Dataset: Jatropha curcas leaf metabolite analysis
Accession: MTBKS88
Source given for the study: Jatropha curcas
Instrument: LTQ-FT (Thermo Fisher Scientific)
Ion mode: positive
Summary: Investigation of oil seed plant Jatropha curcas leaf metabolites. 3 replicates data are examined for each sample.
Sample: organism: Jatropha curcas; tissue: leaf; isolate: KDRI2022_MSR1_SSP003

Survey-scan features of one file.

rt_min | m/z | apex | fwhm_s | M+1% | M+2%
30.69 | 518.104 | 8.4e3 | 14 | - | -
30.69 | 455.095 | 6.8e3 | 14 | - | -
30.69 | 433.131 | 5.2e3 | 11 | - | -
30.69 | 433.073 | 3.3e3 | 13 | - | -
30.69 | 380.042 | 2.8e3 | 6 | - | -
30.71 | 216.559 | 1.8e4 | 14 | 38 | -
30.71 | 216.561 | 6.6e3 | 11 | - | -
30.71 | 405.207 | 5.2e3 | 31 | - | -
30.71 | 285.169 | 3.6e3 | 12 | - | -
30.73 | 897.340 | 1.5e4 | 7 | 46 | -
30.73 | 447.221 | 1.3e4 | 9 | - | -
30.73 | 448.226 | 8.3e3 | 9 | - | -
30.73 | 611.262 | 3.4e3 | 6 | - | -
30.73 | 1124.729 | 3.3e3 | 14 | - | -
30.76 | 429.211 | 2.1e4 | 6 | - | -
30.76 | 549.186 | 2.0e4 | 10 | - | -
30.76 | 935.286 | 1.2e4 | 7 | - | -
30.76 | 243.603 | 7.7e3 | 9 | - | -
30.76 | 540.947 | 7.6e3 | 9 | - | -
30.76 | 491.335 | 5.8e3 | 9 | - | -
30.78 | 482.244 | 1.9e4 | 10 | 18 | -
30.78 | 482.254 | 1.6e4 | 9 | - | -
30.78 | 241.130 | 5.9e3 | 9 | - | -
30.78 | 285.164 | 4.5e3 | 12 | - | -
30.78 | 272.607 | 4.4e3 | 9 | - | -
30.81 | 429.212 | 1.5e4 | 6 | - | -
30.81 | 285.170 | 1.1e4 | 7 | - | -
30.81 | 243.607 | 1.0e4 | 7 | - | -
30.81 | 309.004 | 5.9e3 | 17 | - | -
30.81 | 447.209 | 4.8e3 | 6 | - | -
30.81 | 241.126 | 4.7e3 | 9 | - | -
30.83 | 236.184 | 1.8e4 | 47 | - | -
30.83 | 555.203 | 1.0e4 | 7 | - | -
30.83 | 1124.651 | 9.5e3 | 27 | - | -
30.86 | 469.354 | 1.7e4 | 19 | - | -
30.86 | 817.990 | 3.8e3 | 8 | - | -
30.88 | 304.634 | 7.0e3 | 19 | - | -
30.88 | 818.984 | 5.6e3 | 14 | - | -
30.88 | 405.459 | 5.0e3 | 18 | - | -
30.91 | 552.222 | 1.2e4 | 9 | 31 | -
30.91 | 814.989 | 1.0e4 | 12 | 26 | 99
30.91 | 266.233 | 7.3e3 | 11 | - | -
30.91 | 405.208 | 6.5e3 | 28 | - | -
30.91 | 1125.603 | 4.1e3 | 32 | - | -
30.91 | 818.414 | 3.5e3 | 15 | - | -
30.91 | 562.319 | 3.4e3 | 15 | - | -
30.91 | 816.971 | 3.2e3 | 11 | - | -
30.93 | 469.353 | 2.1e4 | 6 | - | -
30.93 | 821.908 | 1.1e4 | 25 | 50 | -
30.93 | 304.641 | 1.1e4 | 34 | 55 | -
30.93 | 570.325 | 5.8e3 | 28 | - | -
30.93 | 304.644 | 4.2e3 | 23 | - | -
30.93 | 812.993 | 3.8e3 | 11 | - | -
30.93 | 469.339 | 3.1e3 | 11 | - | -
30.96 | 208.039 | 7.2e3 | 32 | - | -
30.96 | 553.931 | 6.3e3 | 12 | - | -
30.96 | 491.335 | 5.4e3 | 11 | - | -
30.99 | 596.160 | 9.2e3 | 8 | - | -
30.99 | 311.001 | 7.2e3 | 8 | - | -
30.99 | 595.179 | 5.9e3 | 6 | - | -
30.99 | 812.417 | 5.5e3 | 9 | - | -
30.99 | 297.577 | 4.9e3 | 6 | - | -
30.99 | 229.141 | 4.6e3 | 50 | - | -
30.99 | 561.818 | 4.4e3 | 15 | - | -
30.99 | 821.362 | 3.8e3 | 25 | - | -
30.99 | 816.941 | 3.4e3 | 9 | - | -
30.99 | 1123.726 | 2.8e3 | 21 | - | -
31.01 | 405.196 | 5.9e3 | 43 | - | -
31.01 | 811.903 | 5.0e3 | 15 | - | -
31.01 | 617.137 | 3.8e3 | 8 | - | -
31.04 | 533.614 | 9.0e3 | 6 | - | -
31.04 | 1103.704 | 5.7e3 | 23 | - | -
31.04 | 298.189 | 5.3e3 | 7 | - | -
31.07 | 1049.254 | 1.7e4 | 7 | - | -
31.07 | 415.101 | 1.2e4 | 4 | - | -
31.07 | 227.544 | 9.2e3 | 6 | - | -
31.07 | 382.029 | 6.6e3 | 25 | - | -
31.07 | 821.892 | 3.4e3 | 9 | - | -
31.09 | 452.082 | 1.9e4 | 7 | 65 | -
31.09 | 905.174 | 1.1e4 | 15 | - | -
31.09 | 1027.273 | 9.7e3 | 10 | 72 | -
31.09 | 337.070 | 7.3e3 | 7 | - | -
31.09 | 227.546 | 6.8e3 | 20 | - | -
31.09 | 249.206 | 6.6e3 | 29 | - | -
31.09 | 249.202 | 5.1e3 | 16 | - | -
31.11 | 669.644 | 8.1e3 | 12 | - | -
31.13 | 283.060 | 9.1e3 | 7 | - | -
31.13 | 1243.025 | 7.9e3 | 12 | - | -
31.13 | 687.114 | 5.2e3 | 10 | - | -
31.16 | 443.587 | 2.1e4 | 11 | 59 | -
31.16 | 216.551 | 2.1e4 | 14 | - | -
31.16 | 1316.298 | 2.1e4 | 7 | 138 | -
31.16 | 668.110 | 1.7e4 | 11 | 60 | -
31.16 | 443.601 | 1.6e4 | 10 | 55 | -
31.16 | 337.071 | 1.5e4 | 8 | - | -
31.16 | 903.148 | 1.4e4 | 13 | 38 | -
31.16 | 443.596 | 1.4e4 | 11 | 64 | -
31.16 | 884.142 | 1.3e4 | 8 | 93 | -
31.16 | 1297.327 | 1.2e4 | 7 | - | -
31.16 | 919.140 | 1.1e4 | 12 | - | -
